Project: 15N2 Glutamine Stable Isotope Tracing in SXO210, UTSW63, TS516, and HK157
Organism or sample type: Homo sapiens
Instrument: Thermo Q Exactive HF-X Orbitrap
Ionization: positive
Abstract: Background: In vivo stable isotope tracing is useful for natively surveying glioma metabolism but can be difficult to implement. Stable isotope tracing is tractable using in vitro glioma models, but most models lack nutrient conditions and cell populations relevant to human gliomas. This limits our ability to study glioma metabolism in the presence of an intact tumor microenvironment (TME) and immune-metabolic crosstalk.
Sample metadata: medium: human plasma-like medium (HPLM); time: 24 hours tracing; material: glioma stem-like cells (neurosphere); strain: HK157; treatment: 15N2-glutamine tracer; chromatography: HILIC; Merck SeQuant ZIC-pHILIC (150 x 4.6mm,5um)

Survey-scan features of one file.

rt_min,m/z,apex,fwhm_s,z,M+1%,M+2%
5.65,204.123,1.7e7,8,1,7,-
5.67,132.102,7.6e6,6,1,3,-
5.67,156.042,4.7e6,7,1,4,3
5.67,86.096,2.0e6,8,1,4,-
5.67,176.139,1.1e6,9,1,8,-
5.67,133.098,7.2e5,8,-,-,-
5.69,118.086,6.2e7,5,1,4,-
5.69,74.096,2.2e6,6,-,-,-
5.72,335.105,8.9e5,9,1,15,-
5.72,220.117,4.1e5,7,-,-,-
5.76,74.096,2.8e6,8,1,2,-
5.76,128.953,1.8e6,30,-,-,-
5.80,89.071,8.5e5,12,-,-,-
5.86,107.966,8.5e5,6,-,-,-
5.88,86.096,1.4e6,6,1,4,-
5.88,157.133,7.7e5,22,-,-,-
5.90,132.102,2.5e6,6,-,-,-
5.90,83.060,1.2e6,12,-,-,-
5.90,123.940,6.1e5,7,-,-,-
5.92,107.967,9.2e5,5,-,-,-
5.92,139.914,4.9e5,8,-,-,-
6.04,83.060,1.4e6,8,-,-,-
6.06,89.071,7.4e5,23,-,-,-
6.08,181.028,1.8e6,26,-,-,-
6.12,118.122,5.3e6,5,-,-,-
6.12,188.070,1.4e6,8,1,7,-
6.12,205.097,1.1e6,8,1,6,-
6.15,78.955,5.3e5,8,-,-,-
6.19,118.122,1.1e7,5,-,-,-
6.19,150.058,6.8e5,8,1,4,-
6.19,88.075,5.3e5,71,-,-,-
6.21,140.001,6.1e5,33,-,-,-
6.25,118.122,1.5e7,11,1,0,-
6.25,100.112,4.6e5,12,1,4,-
6.27,119.126,6.9e5,11,-,-,-
6.27,78.955,5.7e5,11,-,-,-
6.27,157.133,5.5e5,21,-,-,-
6.29,129.102,2.2e6,6,1,4,-
6.31,144.927,3.5e6,20,1,0,-
6.31,181.028,2.3e6,13,-,-,-
6.31,128.953,2.3e6,14,-,-,-
6.31,160.901,2.0e6,33,-,-,-
6.31,104.992,1.7e6,28,-,-,-
6.31,140.001,6.5e5,12,-,-,-
6.37,353.115,6.0e5,8,1,15,-
6.39,165.051,1.6e6,43,-,-,-
6.39,116.070,9.4e5,4,-,-,-
6.43,83.060,1.2e6,14,-,-,-
6.43,117.067,7.0e5,4,-,-,-
6.43,78.955,5.6e5,50,-,-,-
6.47,140.001,7.4e5,7,-,-,-
6.49,118.086,6.5e6,6,1,3,-
6.49,160.034,1.5e6,3,1,3,-
6.49,176.008,3.9e5,8,-,-,-
6.51,117.074,4.7e6,7,1,3,5
6.51,250.050,1.8e6,7,1,5,4
6.51,70.065,5.7e5,7,-,-,-
6.51,71.062,4.1e5,3,-,-,-
6.52,116.070,9.3e7,5,1,0,-
6.52,117.067,1.2e7,3,1,2,-
6.52,72.081,8.7e5,8,-,-,-
6.52,71.062,6.1e5,5,-,-,-
6.54,118.086,6.9e6,8,-,-,-
6.54,198.087,8.1e5,7,1,6,-
6.56,116.070,7.2e7,5,-,-,-
6.56,117.067,9.0e6,5,1,3,-
6.56,89.071,8.4e5,36,-,-,-
6.56,114.091,4.2e5,90,-,-,-
6.66,83.060,1.1e6,7,-,-,-
6.68,299.043,2.3e6,8,1,7,6
6.68,499.185,3.8e5,6,1,16,-
6.70,239.106,2.8e7,8,1,6,2
6.70,261.087,7.8e6,8,1,5,3
6.70,277.061,5.1e6,7,1,5,4
6.70,283.069,2.3e6,8,1,6,3
6.70,297.158,1.8e6,6,1,6,3
6.70,315.016,3.8e5,8,-,-,-
6.72,83.060,1.0e6,7,-,-,-
6.74,170.128,2.0e6,10,-,-,-
6.74,104.992,1.6e6,12,-,-,-
6.74,140.001,8.1e5,9,-,-,-
6.74,163.115,5.2e5,3,-,-,-
6.76,181.028,2.5e6,22,1,4,-
6.76,183.061,4.5e5,19,-,-,-
6.80,165.051,2.0e6,22,1,3,-
6.82,162.112,6.0e7,8,1,7,-
6.82,128.953,2.1e6,20,-,-,-
6.87,139.050,5.5e5,8,1,4,-
6.87,146.117,3.4e5,7,-,-,-
6.89,140.001,6.4e5,7,-,-,-
6.91,182.081,2.4e6,7,1,5,-
6.91,83.060,1.0e6,7,-,-,-
6.91,136.075,3.8e5,8,1,7,-
6.95,122.081,1.4e6,9,-,-,-
6.97,113.107,5.8e6,5,-,-,-
7.03,118.086,2.2e6,7,-,-,-
7.07,83.060,1.0e6,6,-,-,-
7.09,113.107,6.0e7,8,1,3,-
7.09,104.070,1.3e6,7,1,3,-
7.11,118.086,2.3e6,32,-,-,-
7.15,113.130,4.5e5,7,-,-,-
7.19,114.110,3.9e6,14,1,1,-
7.21,220.070,3.4e6,7,1,4,-
7.21,113.110,7.3e5,7,-,-,-
7.21,74.096,6.6e5,51,-,-,-
7.23,198.089,7.1e7,8,1,6,-
7.23,257.136,1.9e6,6,1,6,-
7.23,236.044,1.4e6,8,1,6,7
7.23,256.141,1.1e6,7,1,12,10
7.23,258.026,6.4e5,9,-,-,-
7.23,242.052,6.4e5,9,1,7,-
7.23,250.050,5.4e5,17,-,-,-
7.24,113.107,6.5e7,13,-,-,-
7.24,100.112,9.5e6,8,1,4,-
7.24,185.128,5.0e5,8,1,9,-
7.24,205.068,4.1e5,8,-,-,-
7.34,113.107,6.5e7,14,-,-,-
7.34,96.922,6.5e5,24,-,-,-
7.34,80.948,4.8e5,17,-,-,-
7.38,112.895,6.1e5,22,-,-,-
7.38,74.096,5.8e5,7,-,-,-
7.40,132.077,3.7e7,3,-,-,-
7.44,113.107,2.3e7,6,-,-,-
7.44,132.067,3.1e6,3,1,4,-
7.44,86.060,3.4e5,9,-,-,-
7.48,132.077,4.6e8,7,1,4,-
7.48,113.107,2.5e7,8,-,-,-
7.48,296.065,6.2e5,8,-,-,-
7.50,258.109,4.7e6,7,1,9,-
7.50,280.091,1.2e6,7,1,9,-
7.50,345.065,3.6e5,6,-,-,-
7.50,224.839,3.4e5,11,-,-,-
7.51,170.032,4.8e6,9,1,4,8
7.51,154.058,4.5e6,8,1,4,-
7.51,133.073,2.7e6,9,-,-,-
7.51,263.145,1.4e6,6,-,-,-
7.51,136.048,1.4e6,8,-,-,-
7.51,192.014,1.0e6,8,-,-,-
7.51,176.040,7.8e5,9,-,-,-
7.51,190.129,5.7e5,9,-,-,-
7.53,133.080,1.7e7,6,1,1,-
7.53,90.055,9.9e6,6,-,-,-
7.53,132.079,6.9e6,7,1,3,10
7.53,132.079,4.2e6,9,1,5,17
7.53,132.048,3.5e6,8,1,4,-
7.53,191.124,3.4e6,10,1,5,-
7.53,114.066,1.5e6,9,-,-,-
7.53,132.085,1.5e6,6,-,-,-
7.53,132.069,1.0e6,7,-,-,-
7.53,132.081,9.2e5,11,-,-,-
7.53,224.842,4.0e5,10,-,-,-
7.57,132.077,4.2e8,8,1,0,-
7.57,164.029,4.5e5,9,-,-,-
7.61,120.065,9.5e6,10,-,-,-
7.61,102.055,1.1e6,9,-,-,-
7.63,90.055,2.1e7,7,1,2,-
7.63,91.052,3.4e6,8,1,2,-
7.65,74.060,7.4e5,9,-,-,-
7.65,178.058,3.8e5,6,-,-,-
7.67,122.081,4.9e7,6,1,3,-
7.67,156.076,2.8e7,6,1,4,-
7.67,110.071,6.5e6,5,1,3,-
7.67,112.895,2.0e6,5,-,-,-
7.67,80.948,1.4e6,6,-,-,-
7.67,96.922,1.3e6,8,-,-,-
7.67,203.052,1.2e6,5,-,-,-
7.67,155.080,7.0e5,5,-,-,-
7.67,219.026,6.4e5,5,-,-,-
7.67,119.104,6.1e5,5,-,-,-
7.67,82.945,3.7e5,8,-,-,-
7.69,126.022,2.6e6,3,-,-,-
7.69,104.070,1.5e6,7,-,-,-
7.69,198.096,7.4e5,7,-,-,-
7.69,98.918,4.6e5,7,-,-,-
7.69,114.892,4.2e5,7,-,-,-
7.69,315.079,3.4e5,8,-,-,-
7.71,122.081,4.2e7,8,1,3,-
7.71,302.069,6.6e5,7,-,-,-
7.71,169.985,5.7e5,5,-,-,-
7.71,333.085,5.7e5,9,-,-,-
7.71,123.084,5.0e5,16,-,-,-
7.73,130.049,1.9e6,3,-,-,-
7.73,148.073,1.4e6,5,-,-,-
7.73,711.067,5.2e5,7,1,17,101
7.73,715.061,4.8e5,7,-,-,-
7.74,274.091,6.7e5,8,-,-,-
7.74,310.112,4.9e5,8,-,-,-
7.76,212.095,1.2e7,10,1,4,3
7.76,110.027,1.1e7,7,-,-,-
7.76,85.041,5.0e6,5,1,8,-
7.76,231.061,7.8e5,10,-,-,-
7.78,126.022,4.9e7,6,1,1,3
7.78,131.047,4.6e7,6,1,3,-
7.78,84.044,1.7e7,3,1,1,2
7.78,85.041,1.4e7,6,1,3,-
7.78,169.985,2.8e6,7,-,-,-
7.78,185.959,2.7e6,7,-,-,-
7.78,163.977,1.8e6,5,-,-,-
7.78,201.933,1.4e6,7,-,-,-
7.78,332.955,1.0e6,6,-,-,-
